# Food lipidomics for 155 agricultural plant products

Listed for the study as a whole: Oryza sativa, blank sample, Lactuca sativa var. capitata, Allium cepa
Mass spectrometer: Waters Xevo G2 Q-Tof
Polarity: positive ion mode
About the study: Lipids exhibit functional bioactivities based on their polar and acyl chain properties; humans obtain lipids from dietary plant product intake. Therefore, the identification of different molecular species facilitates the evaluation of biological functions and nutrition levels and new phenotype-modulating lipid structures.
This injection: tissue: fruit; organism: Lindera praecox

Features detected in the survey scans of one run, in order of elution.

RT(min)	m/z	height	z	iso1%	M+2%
2.05	273.076	2.9e2	-	-	-
2.05	609.272	9.9e2	-	-	-
2.05	519.347	8.8e2	-	-	-
2.06	147.929	5.1e2	-	-	-
2.06	151.119	4.4e2	-	-	-
2.06	537.350	9.4e2	-	-	-
2.07	171.149	6.1e2	-	-	-
2.07	149.024	4.1e2	-	-	-
2.08	153.127	8.8e2	-	-	-
2.08	555.346	5.4e2	-	-	-
2.08	459.320	3.8e2	-	-	-
2.08	556.391	3.2e2	-	-	-
2.08	856.492	4.9e2	1	70	-
2.08	171.144	3.8e2	-	-	-
2.08	574.364	3.2e2	-	-	-
2.08	353.094	3.1e2	-	-	-
2.08	128.106	2.9e2	-	-	-
2.08	331.229	2.9e2	-	-	-
2.09	496.335	1.2e3	-	-	-
2.09	610.258	4.6e2	-	-	-
2.09	421.270	6.0e2	-	-	-
2.09	556.338	4.1e2	-	-	-
2.09	333.244	2.9e2	-	-	-
2.10	223.066	5.4e2	-	-	-
2.10	169.132	3.6e2	-	-	-
2.10	445.119	7.3e2	1	43	-
2.10	223.063	7.1e2	-	-	-
2.10	584.415	3.0e2	-	-	-
2.11	149.930	8.5e2	-	-	-
2.11	191.091	4.4e2	-	-	-
2.11	151.118	3.8e2	-	-	-
2.11	463.133	1.4e3	-	-	-
2.11	297.079	1.1e3	-	-	-
2.11	255.231	6.2e2	-	-	-
2.11	188.958	5.6e2	-	-	-
2.11	457.362	4.6e2	-	-	-
2.11	197.000	4.0e2	-	-	-
2.11	544.446	3.9e2	-	-	-
2.11	465.132	3.4e2	-	-	-
2.11	298.078	3.0e2	-	-	-
2.12	371.099	1.3e3	-	-	-
2.12	285.221	9.0e2	1	24	-
2.12	442.331	7.1e2	-	-	-
2.12	373.098	3.5e2	-	-	-
2.12	738.449	3.3e2	-	-	-
2.12	574.343	3.2e2	-	-	-
2.12	609.269	1.4e3	1	47	-
2.12	190.958	6.7e2	-	-	-
2.12	464.128	6.3e2	-	-	-
2.12	199.166	4.6e2	-	-	-
2.12	219.173	2.8e2	-	-	-
2.12	712.352	1.3e3	1	48	11
2.12	487.320	3.4e2	-	-	-
2.13	542.429	4.8e2	-	-	-
2.14	712.343	1.2e3	-	-	-
2.14	451.281	1.0e3	-	-	-
2.14	602.340	9.7e2	-	-	-
2.14	425.273	3.7e2	-	-	-
2.15	440.399	4.5e2	-	-	-
2.15	353.100	3.1e2	-	-	-
2.17	602.353	7.4e2	-	-	-
2.17	301.211	5.0e2	-	-	-
2.17	502.347	3.4e2	-	-	-
2.18	383.313	1.4e3	-	-	-
2.18	341.196	5.8e2	-	-	-
2.18	662.407	4.4e2	-	-	-
2.18	184.080	3.8e2	-	-	-
2.18	621.366	3.7e2	-	-	-
2.18	690.387	3.4e2	-	-	-
2.18	184.073	8.9e2	-	-	-
2.18	626.268	4.4e2	-	-	-
2.19	604.335	1.1e3	-	-	-
2.19	556.343	9.8e2	-	-	-
2.19	170.127	4.3e2	-	-	-
2.19	496.344	4.2e2	-	-	-
2.19	570.344	2.9e2	-	-	-
2.20	489.338	4.3e2	-	-	-
2.20	530.380	4.3e2	-	-	-
2.20	529.367	3.8e2	-	-	-
2.21	329.174	1.4e3	-	-	-
2.21	451.286	9.7e2	-	-	-
2.21	512.333	6.9e2	-	-	-
2.21	517.313	6.7e2	-	-	-
2.21	487.312	4.4e2	-	-	-
2.22	652.378	7.7e2	-	-	-
2.22	604.370	5.6e2	-	-	-
2.23	137.064	3.4e2	-	-	-
2.23	628.507	3.0e2	-	-	-
2.24	609.372	1.3e3	-	-	-
2.24	635.355	6.6e2	-	-	-
2.24	361.296	3.6e2	-	-	-
2.24	461.182	3.2e2	-	-	-
2.26	190.961	4.8e2	-	-	-
2.27	300.288	3.9e2	-	-	-
2.27	149.024	3.2e2	-	-	-
2.28	486.320	1.0e3	-	-	-
2.28	427.284	5.7e2	-	-	-
2.28	171.150	5.5e2	-	-	-
2.28	203.182	4.0e2	-	-	-
2.34	601.304	3.5e2	-	-	-
2.35	591.252	8.2e2	-	-	-
2.36	451.284	7.3e2	-	-	-
2.36	556.333	4.4e2	-	-	-
2.36	452.290	3.6e2	-	-	-
2.36	305.253	2.9e2	-	-	-
2.36	504.327	2.8e2	-	-	-
2.36	149.020	2.8e2	-	-	-
2.37	256.264	1.1e3	-	-	-
2.37	591.265	5.2e2	-	-	-
2.37	305.241	4.7e2	-	-	-
2.37	271.275	3.6e2	-	-	-
2.38	570.357	1.1e3	-	-	-
2.38	626.327	4.4e2	-	-	-
2.39	479.208	1.3e3	1	36	-
2.39	1143.991	1.2e3	-	-	-
2.39	580.399	7.0e2	-	-	-
2.39	188.958	6.1e2	-	-	-
2.39	170.131	5.1e2	-	-	-
2.39	571.307	3.9e2	-	-	-
2.39	391.289	3.3e2	-	-	-
2.39	634.381	3.1e2	-	-	-
2.39	544.332	3.0e2	-	-	-
2.40	580.389	9.6e2	-	-	-
2.40	393.278	9.2e2	-	-	-
2.40	387.126	7.0e2	-	-	-
2.40	543.303	6.2e2	-	-	-
2.41	453.299	9.6e2	-	-	-
2.42	163.147	1.2e3	-	-	-
2.42	147.117	3.6e2	-	-	-
2.43	221.190	1.1e3	-	-	-
2.44	517.436	5.2e2	-	-	-
2.45	600.424	1.2e3	-	-	-
2.45	190.959	7.1e2	-	-	-
2.45	600.395	4.2e2	-	-	-
2.45	128.107	3.5e2	-	-	-
2.45	521.368	1.5e3	1	43	-
2.45	539.373	1.4e3	1	41	-
2.45	598.454	1.3e3	-	-	-
2.45	546.454	1.3e3	-	-	-
2.45	461.341	7.2e2	-	-	-
2.45	509.216	3.7e2	-	-	-
2.45	633.333	3.4e2	-	-	-
2.45	195.065	3.1e2	-	-	-
2.45	626.429	2.9e2	-	-	-
2.46	598.446	1.1e3	1	56	-
2.46	319.189	8.4e2	-	-	-
2.46	540.388	8.2e2	-	-	-
2.46	444.347	7.8e2	1	29	-
2.46	489.334	7.2e2	-	-	-
2.46	287.165	6.5e2	-	-	-
2.46	598.424	4.6e2	-	-	-
2.46	558.357	4.5e2	-	-	-
2.46	591.257	4.2e2	-	-	-
2.46	583.403	3.7e2	-	-	-
2.46	672.467	3.5e2	-	-	-
2.47	546.447	9.2e2	-	-	-
2.47	584.426	6.4e2	-	-	-
2.47	317.174	5.6e2	-	-	-
2.47	604.368	4.7e2	-	-	-
2.47	602.351	4.0e2	-	-	-
2.47	571.411	3.3e2	-	-	-
2.48	171.148	4.9e2	-	-	-
2.49	379.286	4.9e2	-	-	-
2.49	149.026	3.1e2	-	-	-
2.49	282.276	8.0e2	-	-	-
2.49	349.280	3.8e2	-	-	-
2.49	423.249	3.1e2	-	-	-
2.50	611.386	7.9e2	-	-	-
2.50	137.063	2.8e2	-	-	-
2.50	282.282	1.0e3	-	-	-
2.50	287.161	6.7e2	-	-	-
2.51	170.130	5.2e2	-	-	-
2.51	414.319	3.7e2	-	-	-
2.51	419.283	2.9e2	-	-	-
2.51	653.302	2.9e2	-	-	-
2.52	149.022	5.5e2	-	-	-
2.53	664.381	1.3e3	-	-	-
2.53	602.337	4.1e2	-	-	-
2.53	601.312	1.1e3	-	-	-
2.53	692.378	7.0e2	-	-	-
2.53	607.384	6.9e2	-	-	-
2.53	665.402	5.6e2	1	49	-
2.53	741.233	5.4e2	-	-	-
2.53	595.281	4.6e2	-	-	-
2.53	437.197	4.5e2	-	-	-
2.53	561.366	4.1e2	-	-	-
2.54	678.400	1.2e3	-	-	-
2.54	573.318	1.1e3	-	-	-
2.54	477.191	1.0e3	-	-	-
2.54	465.191	7.5e2	-	-	-
2.54	574.330	5.4e2	-	-	-
2.54	739.238	5.3e2	-	-	-
2.54	626.275	3.7e2	-	-	-
2.54	615.328	3.0e2	-	-	-
2.55	391.270	1.5e3	-	-	-
2.55	203.182	1.2e3	-	-	-
2.55	468.307	1.1e3	-	-	-
2.55	1138.660	1.1e3	-	-	-
2.55	1137.996	4.8e2	-	-	-
2.55	271.273	4.5e2	-	-	-
2.55	496.324	4.3e2	-	-	-
2.55	542.304	3.6e2	-	-	-
2.55	135.115	3.3e2	-	-	-
2.57	369.205	4.0e2	-	-	-
2.58	585.409	5.8e2	-	-	-
2.58	598.433	3.1e2	-	-	-
2.59	639.419	1.2e3	-	-	-
2.59	339.288	7.3e2	-	-	-
2.59	327.156	6.8e2	-	-	-
2.59	456.306	4.1e2	-	-	-
2.60	265.250	5.5e2	-	-	-
2.60	337.273	4.7e2	-	-	-
2.60	585.426	4.0e2	-	-	-
2.60	594.408	3.8e2	-	-	-
2.60	128.106	3.4e2	-	-	-
2.60	379.278	1.1e3	-	-	-
2.60	595.270	3.4e2	-	-	-
2.60	561.383	3.1e2	-	-	-
2.61	640.429	3.3e2	-	-	-
2.61	287.162	8.0e2	-	-	-
2.62	565.387	3.8e2	-	-	-
2.62	828.541	5.6e2	-	-	-
2.62	377.262	3.5e2	-	-	-
2.63	170.126	4.3e2	-	-	-
2.63	535.457	3.0e2	-	-	-
2.63	632.331	6.4e2	-	-	-
2.65	662.362	3.0e2	-	-	-
2.65	203.179	1.3e3	-	-	-
2.65	654.301	3.9e2	-	-	-
2.65	738.475	3.9e2	-	-	-
2.65	463.185	2.9e2	-	-	-
2.66	632.342	1.2e3	-	-	-
2.66	327.155	1.1e3	-	-	-
2.66	495.195	9.7e2	1	35	-
2.66	584.417	7.7e2	-	-	-
2.66	428.350	7.6e2	-	-	-
2.66	571.367	6.4e2	-	-	-
2.66	623.306	5.6e2	-	-	-
2.66	328.317	5.2e2	-	-	-
2.66	543.312	4.3e2	-	-	-
2.66	394.212	4.2e2	-	-	-
2.66	662.376	3.8e2	-	-	-
2.66	599.408	2.9e2	-	-	-
2.66	803.497	2.8e2	-	-	-
2.68	664.385	1.2e3	-	-	-
2.68	583.405	1.1e3	-	-	-
2.68	147.931	9.0e2	-	-	-
2.68	188.958	8.6e2	-	-	-
2.68	573.316	2.9e2	-	-	-
2.69	566.379	1.1e3	1	30	-
2.69	229.195	1.1e3	-	-	-
2.69	397.230	1.0e3	-	-	-
2.69	631.323	7.6e2	-	-	-
2.69	602.349	5.2e2	-	-	-
2.69	740.495	5.1e2	-	-	-
2.69	803.471	3.4e2	-	-	-
2.70	436.280	1.1e3	-	-	-
2.70	1071.892	5.9e2	-	-	-
2.70	589.375	5.1e2	-	-	-
2.70	647.363	5.1e2	-	-	-
2.70	1072.558	5.0e2	-	-	-
2.71	588.364	1.3e3	1	35	-
2.71	319.191	9.5e2	-	-	-
2.71	403.263	6.1e2	-	-	-
2.71	211.171	3.8e2	-	-	-
2.71	372.219	3.0e2	-	-	-
2.71	299.162	3.0e2	-	-	-
2.72	475.274	1.4e3	-	-	-
2.72	317.180	6.9e2	-	-	-
2.72	301.220	3.2e2	-	-	-
2.73	171.145	7.0e2	-	-	-
2.73	107.085	6.9e2	-	-	-
2.73	149.022	2.8e2	-	-	-
2.74	330.176	1.2e3	-	-	-
2.75	541.373	7.9e2	-	-	-
2.75	328.324	7.1e2	-	-	-
2.75	604.366	5.3e2	-	-	-
2.75	602.402	5.0e2	-	-	-
2.75	111.089	3.0e2	-	-	-
2.76	149.927	6.7e2	-	-	-
2.76	190.957	5.8e2	-	-	-
2.77	639.417	1.1e3	-	-	-
2.78	586.411	1.2e3	-	-	-
2.78	295.135	1.1e3	-	-	-
2.78	317.165	7.0e2	-	-	-
2.78	171.149	4.9e2	-	-	-
2.78	496.332	4.5e2	-	-	-
2.79	149.026	4.8e2	-	-	-
2.79	203.172	4.8e2	-	-	-
2.79	483.317	3.4e2	-	-	-
2.80	190.960	6.5e2	-	-	-
2.80	203.184	6.0e2	-	-	-
2.80	469.291	3.4e2	-	-	-
2.81	203.178	1.4e3	-	-	-
2.81	267.141	4.7e2	-	-	-
2.81	676.550	4.6e2	-	-	-
2.83	561.200	1.5e3	-	-	-
2.83	540.365	1.3e3	-	-	-
2.83	559.183	9.2e2	1	53	-
2.83	491.253	8.1e2	-	-	-
2.83	526.361	7.8e2	-	-	-
2.83	269.155	7.4e2	-	-	-
2.83	385.233	6.4e2	-	-	-
2.83	383.223	4.6e2	-	-	-
2.83	530.348	3.8e2	-	-	-
2.83	318.173	3.3e2	-	-	-
2.83	496.339	3.2e2	-	-	-
2.86	621.302	1.4e3	-	-	-
2.86	284.294	1.2e3	-	-	-
2.86	149.932	7.5e2	-	-	-
2.86	170.131	5.5e2	-	-	-
2.86	325.177	4.1e2	-	-	-
2.86	365.218	4.0e2	-	-	-
2.89	584.422	5.7e2	-	-	-
2.89	447.101	5.0e2	-	-	-
2.89	361.250	4.1e2	-	-	-
2.91	163.145	1.1e3	-	-	-
2.91	436.291	9.1e2	-	-	-
2.91	722.433	9.0e2	-	-	-
2.91	590.399	8.6e2	-	-	-
2.91	367.233	2.9e2	-	-	-
2.92	203.180	6.4e2	-	-	-
2.92	570.344	4.8e2	1	52	-
2.92	583.403	8.7e2	-	-	-
2.92	593.271	4.8e2	-	-	-
2.92	484.350	3.6e2	-	-	-
2.92	632.340	3.6e2	-	-	-
2.93	147.933	8.4e2	-	-	-
2.93	1066.555	5.4e2	3	159	-
2.93	169.134	5.4e2	-	-	-
2.93	796.544	4.4e2	-	-	-
2.93	843.497	4.4e2	-	-	-
2.93	219.171	3.6e2	-	-	-
2.93	430.372	3.4e2	-	-	-
2.94	445.129	8.0e2	-	-	-
2.94	310.311	6.6e2	-	-	-
2.94	429.375	6.4e2	-	-	-
2.94	813.505	4.8e2	-	-	-
2.94	648.371	3.4e2	-	-	-
2.94	607.286	6.9e2	-	-	-
2.94	842.512	6.5e2	-	-	-
2.94	111.093	3.5e2	-	-	-
2.94	740.507	6.0e2	-	-	-
2.95	829.494	5.1e2	1	36	-
2.95	694.552	3.4e2	-	-	-
2.95	824.550	9.3e2	-	-	-
2.95	449.358	7.7e2	-	-	-
2.95	583.413	6.8e2	-	-	-
2.95	450.366	4.8e2	-	-	-
2.95	830.487	3.2e2	-	-	-
2.96	170.128	5.9e2	-	-	-
2.96	607.420	5.4e2	-	-	-
2.96	812.492	4.1e2	-	-	-
2.96	741.494	3.7e2	-	-	-
2.96	359.314	6.1e2	-	-	-
2.96	774.518	5.9e2	-	-	-
2.96	806.550	4.8e2	-	-	-
2.96	814.506	4.1e2	1	42	-
2.97	401.345	3.0e2	-	-	-
2.97	128.109	2.8e2	-	-	-
2.97	451.283	1.1e3	-	-	-
2.97	773.506	5.1e2	-	-	-
2.97	612.471	3.2e2	-	-	-
2.98	629.190	1.4e3	-	-	-
2.98	786.483	8.3e2	-	-	-
2.98	460.413	6.6e2	-	-	-
2.98	678.545	6.5e2	-	-	-
2.98	676.536	5.6e2	-	-	-
2.98	567.372	3.2e2	-	-	-
2.98	371.100	1.4e3	-	-	-
2.98	451.292	5.7e2	-	-	-
2.98	223.067	5.5e2	-	-	-
2.98	690.506	4.9e2	-	-	-
2.98	372.097	4.8e2	-	-	-
2.98	585.429	3.7e2	-	-	-
2.98	403.322	3.2e2	-	-	-
2.99	223.062	6.6e2	-	-	-
2.99	611.464	6.2e2	-	-	-
2.99	337.261	6.1e2	-	-	-
2.99	135.119	3.1e2	-	-	-
3.00	454.321	1.4e3	1	32	-
3.00	468.348	1.2e3	1	37	-
3.00	395.292	1.1e3	-	-	-
3.01	454.334	1.3e3	-	-	-
3.01	482.352	9.3e2	-	-	-
3.01	271.169	7.5e2	-	-	-
3.01	319.190	6.9e2	-	-	-
3.01	300.172	5.8e2	-	-	-
3.01	375.292	3.1e2	-	-	-
3.01	287.166	3.0e2	-	-	-
3.02	445.271	6.0e2	-	-	-
3.04	653.297	9.4e2	-	-	-
3.04	690.393	7.1e2	-	-	-
3.04	429.375	6.5e2	-	-	-
3.04	542.356	5.0e2	-	-	-
3.04	221.182	4.0e2	-	-	-
3.04	169.134	3.8e2	-	-	-
3.04	190.957	6.3e2	-	-	-
3.04	846.508	3.0e2	-	-	-
3.05	539.332	6.3e2	-	-	-
